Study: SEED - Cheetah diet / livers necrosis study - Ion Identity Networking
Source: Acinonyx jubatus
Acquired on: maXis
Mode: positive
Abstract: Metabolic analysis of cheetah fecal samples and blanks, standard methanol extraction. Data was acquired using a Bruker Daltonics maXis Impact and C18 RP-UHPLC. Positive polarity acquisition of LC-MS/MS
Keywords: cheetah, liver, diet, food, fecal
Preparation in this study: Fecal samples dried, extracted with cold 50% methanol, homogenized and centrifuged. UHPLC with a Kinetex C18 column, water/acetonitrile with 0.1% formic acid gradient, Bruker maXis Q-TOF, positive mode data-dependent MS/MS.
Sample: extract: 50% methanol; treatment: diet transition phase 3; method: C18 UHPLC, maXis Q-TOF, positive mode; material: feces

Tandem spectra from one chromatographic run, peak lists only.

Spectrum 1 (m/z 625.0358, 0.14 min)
mz,intensity
622.0290,999
623.0320,182
540.0064,113
477.9903,45
558.0175,37
475.9949,27
393.9720,23
455.9881,21

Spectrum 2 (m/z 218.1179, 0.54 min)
mz,intensity
137.0599,999
146.0650,508
156.0335,470
122.0575,452
174.0435,327
138.0229,279
128.0546,253
100.0741,171
119.0498,169
192.0542,144
132.0437,105
82.0639,67
158.0587,52
86.0942,48

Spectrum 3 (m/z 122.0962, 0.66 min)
mz,intensity
105.0696,999
103.0538,775
77.0382,618
79.0542,351
105.0442,300
95.0488,214
104.0578,91
106.0735,81
78.0423,68
80.0582,39
106.0444,25
96.0503,23

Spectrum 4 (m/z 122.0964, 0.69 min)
mz,intensity
105.0697,999
103.0538,809
77.0383,640
79.0538,498
95.0486,277
105.0443,216
104.0573,151
106.0722,114
80.0573,57
78.0408,24
102.0458,22
96.0524,21

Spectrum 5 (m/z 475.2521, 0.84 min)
mz,intensity
223.0716,999
195.0767,436
116.0704,178
357.1719,69
294.1434,61
241.0801,58
276.1323,55
197.1273,52

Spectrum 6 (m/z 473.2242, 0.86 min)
mz,intensity
223.0721,999
195.0767,471
116.0701,177
224.0732,139
294.1445,114
196.0785,63
322.1375,48
161.0696,36
213.0872,36
323.1413,35
232.1448,30
72.0823,29
166.0471,26
157.1358,23

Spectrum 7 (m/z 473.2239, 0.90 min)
mz,intensity
223.0715,999
195.0774,618
224.0758,156
116.0698,138
294.1463,93
196.0797,88
213.0849,54
322.1375,54
161.0722,39
232.1436,37
166.0488,37
276.1312,34
214.0890,28
195.0416,27

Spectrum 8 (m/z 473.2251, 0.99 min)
mz,intensity
223.0720,999
195.0770,548
116.0700,152
294.1450,110
224.0737,102
322.1403,73
196.0811,70
213.0895,42
232.1447,39
122.0615,27
323.1464,22
260.1397,22
295.1470,21

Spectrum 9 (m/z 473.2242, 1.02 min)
mz,intensity
223.0717,999
195.0764,637
116.0710,132
224.0758,124
294.1458,105
322.1401,104
196.0793,59
122.0603,47
213.0877,39
232.1474,27
161.0711,26
149.0702,25

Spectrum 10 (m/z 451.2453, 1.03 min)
mz,intensity
223.0712,999
195.0768,854
132.0643,139
232.1464,95
322.1395,74
155.1160,73
161.0702,68
294.1525,56
200.1338,54
224.0762,50
196.0792,47
116.0708,46

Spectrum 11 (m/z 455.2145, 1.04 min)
mz,intensity
223.0714,999
195.0771,743
224.0726,133
132.0631,98
196.0784,78
294.1461,72
179.0827,57
116.0689,56
213.0902,36
232.1444,31

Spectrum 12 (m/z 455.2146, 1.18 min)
mz,intensity
223.0718,999
195.0767,812
116.0711,156
196.0800,149
224.0735,125
294.1440,83
322.1407,54
161.0695,39
295.1450,36
151.0862,36
167.0802,34
166.0516,31
195.0388,27
179.0826,26

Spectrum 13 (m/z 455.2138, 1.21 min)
mz,intensity
223.0717,999
195.0773,778
116.0699,160
224.0752,134
294.1461,122
196.0784,84
322.1397,47
225.0765,32
232.1434,31
197.0807,30
213.0904,27
122.0615,25
167.0807,24
323.1435,23

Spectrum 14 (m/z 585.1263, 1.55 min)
mz,intensity
239.0243,999
257.0330,889
403.0689,690
221.0126,614
421.0794,328
203.0025,158
240.0232,141
404.0807,140
558.0147,95
422.0800,78
222.0128,68
475.9903,58
241.0239,52

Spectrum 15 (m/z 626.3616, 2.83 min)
mz,intensity
623.0321,999
626.3613,360
624.0334,297
541.0097,129
339.1663,57
175.1196,46
622.0247,43
477.9886,32
540.0024,32
559.0209,32
101.0703,28
173.0918,28
478.9929,27
183.1120,26

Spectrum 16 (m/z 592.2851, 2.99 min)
mz,intensity
136.0747,999
244.1668,650
120.0799,344
189.0870,239
283.1434,221
558.2823,173
199.0711,163
219.1502,136
147.1134,129
137.0786,120
362.1340,118
226.1550,114
362.1718,113
171.0777,103

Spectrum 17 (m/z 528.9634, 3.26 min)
mz,intensity
120.0805,999
86.0955,763
197.1282,641
233.1634,557
215.1399,501
277.1182,416
129.1008,379
513.3137,325
199.1072,231
249.1215,214
491.2757,211
70.0639,208
169.1366,205
261.1582,195

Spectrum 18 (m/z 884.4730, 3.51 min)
mz,intensity
586.3073,999
356.1457,569
455.2139,287
884.4742,255
587.3176,246
299.1726,232
186.0878,171
227.1031,130
654.3109,127
644.0092,110
753.3739,108
456.2199,106
357.1485,100
173.0928,97

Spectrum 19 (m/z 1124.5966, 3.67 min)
mz,intensity
700.3270,999
1124.5931,852
215.1397,697
683.3047,559
701.3307,448
425.2787,397
910.4686,380
601.2585,226
911.4737,202
584.2355,176
684.3019,171
893.4429,124
665.2907,114
702.3354,109

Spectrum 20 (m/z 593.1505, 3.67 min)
mz,intensity
181.0500,999
179.0714,257
137.0590,147
182.0541,101
151.0387,86
138.0624,43
153.0548,30
120.0799,26
186.0891,25
103.0551,23
110.0352,21
171.0690,21
180.0731,21
276.1180,20

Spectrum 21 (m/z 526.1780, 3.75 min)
mz,intensity
503.1617,999
485.1522,565
504.1653,224
486.1562,135
387.1891,126
405.1952,105
505.1672,93
369.1744,64
487.1593,58
423.2117,53
521.1732,43
196.9434,41
406.2003,37
467.1416,29

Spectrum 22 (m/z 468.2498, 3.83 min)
mz,intensity
344.1726,999
345.1764,249
343.1656,249
285.1594,205
468.2469,109
150.0561,55
110.0690,47
156.0771,43
86.0960,42
286.1644,38
213.1587,33
180.1009,31
346.1769,29
271.1464,28

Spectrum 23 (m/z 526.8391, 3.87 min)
mz,intensity
274.0393,999
277.0475,788
283.0445,637
255.0662,502
329.0345,242
311.0231,124
293.0129,86
275.0415,84
256.0688,84
284.0477,69
278.0515,51
86.0962,33
347.0474,30
330.0371,29

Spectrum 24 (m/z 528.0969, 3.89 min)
mz,intensity
277.0476,999
274.0393,423
283.0441,349
255.0653,258
329.0345,106
278.0507,103
311.0234,73
256.0695,55
293.0119,42
275.0411,36
295.0580,35
248.0979,31
284.0466,27

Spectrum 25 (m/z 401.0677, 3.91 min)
mz,intensity
255.0659,999
329.0339,387
274.0406,284
293.0143,262
283.0463,224
256.0674,175
311.0246,173
330.0396,103
199.0736,77
95.0881,58
155.0865,55
339.0205,52
311.1555,51
340.0138,45

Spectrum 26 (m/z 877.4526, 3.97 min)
mz,intensity
279.1335,999
351.2017,533
629.3333,495
323.2093,277
302.1496,261
630.3344,239
252.1350,132
285.1291,84
443.2513,83
303.1549,80
312.1583,77
155.0818,75
700.2703,71
574.2858,67

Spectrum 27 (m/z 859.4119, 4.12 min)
mz,intensity
685.3147,999
686.3176,207
302.1516,145
556.3308,95
229.0940,93
443.2492,84
452.2187,84
539.2434,82
687.3216,75
588.2711,75
201.1245,65
147.0767,64
330.1693,61
343.1378,55

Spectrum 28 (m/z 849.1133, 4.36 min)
mz,intensity
579.0590,999
271.0610,809
597.0695,565
363.0402,395
345.0288,350
580.0641,301
327.0172,238
309.0078,232
598.0752,224
272.0660,119
581.0621,83
346.0343,60
364.0447,58
444.0334,54

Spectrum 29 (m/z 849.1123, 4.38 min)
mz,intensity
579.0588,999
271.0610,565
597.0675,546
363.0396,539
345.0288,325
327.0188,315
580.0639,296
598.0759,277
309.0095,220
272.0629,85
581.0637,75
364.0422,62
310.0121,60
349.0247,52

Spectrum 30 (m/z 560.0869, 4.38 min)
mz,intensity
271.0616,999
293.0432,586
345.0302,272
363.0385,271
309.0066,153
272.0649,134
327.0180,97
346.0332,45
311.0553,44
294.0448,42
364.0404,35
273.0718,31
215.0697,26

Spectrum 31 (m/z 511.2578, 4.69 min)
mz,intensity
413.2637,999
414.2708,403
356.2705,138
463.2402,96
431.2747,82
447.2420,71
145.1012,66
355.2653,63
369.1951,62
201.1598,52
481.2572,52
86.0971,50
395.2447,47
414.2351,47

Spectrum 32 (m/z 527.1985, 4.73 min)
mz,intensity
411.2214,999
527.1982,890
401.0793,498
429.2315,491
393.2106,478
447.2442,336
509.1847,283
465.2507,258
394.2125,215
412.2213,215
491.1798,185
402.0829,164
430.2369,147
145.1000,125

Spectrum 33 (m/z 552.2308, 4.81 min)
mz,intensity
413.2367,999
493.1937,923
395.2274,850
511.2045,620
431.2474,321
414.2398,307
396.2318,180
494.1967,178
512.2081,160
432.2536,95
393.2100,84
411.2234,69
147.1169,66
529.2148,54

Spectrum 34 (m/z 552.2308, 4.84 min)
mz,intensity
413.2354,999
493.1927,786
395.2260,746
511.2043,630
431.2472,320
414.2426,300
494.1975,200
396.2293,174
411.2203,170
512.2079,158
161.1323,106
393.2082,103
509.1884,84
495.1927,78

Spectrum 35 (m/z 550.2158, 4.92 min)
mz,intensity
527.1995,999
447.2432,669
509.1875,402
528.2005,328
545.2094,323
411.2206,314
429.2318,240
448.2444,192
529.1999,107
510.1913,106
430.2358,104
546.2141,96
412.2221,94
511.2070,55

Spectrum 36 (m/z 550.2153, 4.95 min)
mz,intensity
527.1976,999
447.2428,722
429.2303,407
528.2032,390
509.1856,383
411.2206,363
413.2393,286
545.2100,286
529.2067,262
511.2007,260
448.2484,254
510.1937,229
395.2283,182
493.1945,165

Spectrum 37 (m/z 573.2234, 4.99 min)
mz,intensity
448.1401,999
166.0845,203
449.1402,138
284.0626,94
456.3510,81
450.1425,76
283.0608,69
164.9205,52
570.3441,51
295.2085,47

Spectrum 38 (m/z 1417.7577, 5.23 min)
mz,intensity
357.2795,999
358.2823,254
375.2896,246
767.5818,74
865.5484,64
376.2954,57
847.5375,54
339.2697,45
749.5725,43
768.5814,42
359.2858,39
848.5474,30
866.5491,28
473.2576,28

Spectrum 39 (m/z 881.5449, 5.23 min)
mz,intensity
355.2644,999
357.2787,749
373.2735,720
374.2769,264
356.2659,226
358.2810,193
375.2846,48
337.2545,47
339.2672,45
245.1531,38
391.2805,34
221.1550,33
135.1165,32
392.2809,26

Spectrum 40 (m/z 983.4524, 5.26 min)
mz,intensity
397.2725,999
885.4866,878
886.4891,473
529.2162,325
511.2043,243
398.2748,228
887.4933,157
357.2765,108
787.5164,102
547.2227,98
517.2199,78
888.4841,74
530.2219,71
358.2828,66

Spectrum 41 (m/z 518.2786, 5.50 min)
mz,intensity
465.2534,999
413.2390,587
449.2587,422
447.2383,401
467.2637,380
431.2480,350
429.2315,307
466.2563,250
395.2268,184
432.2513,154
450.2637,127
448.2507,96
86.0940,86
132.1013,78

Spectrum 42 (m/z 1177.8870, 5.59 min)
mz,intensity
357.2796,999
375.2902,291
358.2831,270
376.2930,73
339.2688,58
359.2856,40
243.2118,26

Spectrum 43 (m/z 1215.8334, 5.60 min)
mz,intensity
823.5399,999
824.5438,517
825.5462,139
841.5491,54
805.5297,49
1215.8384,36
826.5474,30
842.5555,27
821.5242,27
806.5336,23
827.5405,20

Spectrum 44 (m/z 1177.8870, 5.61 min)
mz,intensity
357.2797,999
375.2880,285
358.2827,240
391.2855,202
373.2752,88
374.2746,54
376.2924,53
392.2885,49
359.2865,44
339.2694,42
355.2643,25
393.2944,24
439.3584,24

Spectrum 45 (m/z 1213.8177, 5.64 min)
mz,intensity
819.5085,999
820.5120,713
821.5215,520
822.5261,210
823.5302,91
837.5172,46
825.5244,44
435.2489,34
824.5297,29
429.2420,29
838.5272,28
826.5270,23
1210.7894,22
1211.8013,21

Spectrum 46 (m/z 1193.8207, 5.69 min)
mz,intensity
413.2671,999
414.2704,229
803.5426,111
804.5448,49
415.2751,38
431.2769,28

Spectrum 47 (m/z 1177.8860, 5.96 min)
mz,intensity
357.2799,999
358.2831,319
375.2900,225
785.5927,192
786.5959,106
339.2691,74
376.2934,60
359.2862,40
767.5819,38
787.5995,29
393.3004,28
768.5864,20

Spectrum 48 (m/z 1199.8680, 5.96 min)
mz,intensity
415.2830,999
416.2865,267
807.5746,194
433.2936,133
808.5779,107
417.2895,41
434.2967,35
809.5811,28
357.2804,27
608.4198,23
608.9222,20

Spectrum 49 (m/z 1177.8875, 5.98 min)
mz,intensity
357.2802,999
358.2832,372
375.2902,252
785.5926,201
786.5963,111
339.2694,86
376.2935,67
359.2864,46
767.5826,42
787.5999,30
393.3005,30
768.5861,22
340.2728,22

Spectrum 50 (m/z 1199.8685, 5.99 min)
mz,intensity
415.2830,999
416.2866,258
807.5748,197
433.2932,132
808.5782,106
413.2668,70
417.2898,41
434.2972,35
809.5797,28
357.2801,27
608.4198,21
414.2701,20

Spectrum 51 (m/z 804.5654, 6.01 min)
mz,intensity
415.2827,999
357.2796,452
413.2666,343
416.2863,186
433.2934,134
358.2837,120
414.2696,91
608.4190,71
608.9223,56
375.2891,27
609.4218,25
410.3260,25
339.2681,25
449.2592,24

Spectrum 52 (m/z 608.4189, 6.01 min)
mz,intensity
357.2794,999
449.2569,337
431.2484,328
358.2830,267
447.2422,132
467.2688,122
429.2332,94
432.2516,92
450.2603,85
413.2366,80
215.1781,44
339.2693,39
448.2472,39
149.1329,39

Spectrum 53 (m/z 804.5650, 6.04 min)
mz,intensity
415.2825,999
413.2666,927
357.2797,404
414.2705,213
416.2862,186
433.2935,128
358.2832,119
355.2650,43
608.4188,38
608.9210,36
411.2648,32
373.2757,31
408.3105,29
375.2886,27

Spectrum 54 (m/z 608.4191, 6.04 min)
mz,intensity
357.2793,999
447.2420,311
358.2841,259
449.2579,253
429.2336,243
431.2474,241
467.2669,121
465.2531,118
411.2682,98
448.2492,91
450.2620,82
413.2360,73
410.2594,66
339.2676,65

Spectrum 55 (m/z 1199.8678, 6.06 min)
mz,intensity
415.2824,999
413.2672,450
416.2860,229
414.2732,175
433.2949,126
807.5697,119
808.5755,84
417.2865,44
357.2865,36
473.3295,33
805.5529,32
809.5793,32
489.2903,29

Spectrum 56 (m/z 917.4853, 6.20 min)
mz,intensity
917.4854,999
169.0497,54

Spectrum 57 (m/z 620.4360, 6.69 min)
mz,intensity
540.0070,999
477.9908,357
558.0163,289
393.9719,196
475.9944,177
455.9879,159
541.0099,107
413.9770,105
331.9555,92
351.9583,88
415.9744,84
457.9854,50
333.9478,43
478.9879,38

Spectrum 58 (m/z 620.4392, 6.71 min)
mz,intensity
540.0059,999
477.9898,363
558.0182,297
393.9719,240
475.9937,217
455.9875,196
413.9767,144
415.9723,132
331.9550,113
541.0094,105
351.9613,74
289.9433,72
457.9846,70
291.9373,54

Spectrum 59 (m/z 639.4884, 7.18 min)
mz,intensity
357.2321,999
339.2217,966
375.2426,540
639.4854,271
340.2242,217
321.2087,164
358.2380,145
376.2462,70
359.2387,50
345.2411,39
341.2280,34
343.2126,31
322.2144,24
355.2193,22

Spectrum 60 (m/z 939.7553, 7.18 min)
mz,intensity
639.4879,999
357.2336,311
640.4929,294
375.2440,196
339.2216,176
323.2599,104
345.2378,99
340.2251,76
641.4997,62
358.2334,59
376.2454,34
642.4983,28
643.9995,28
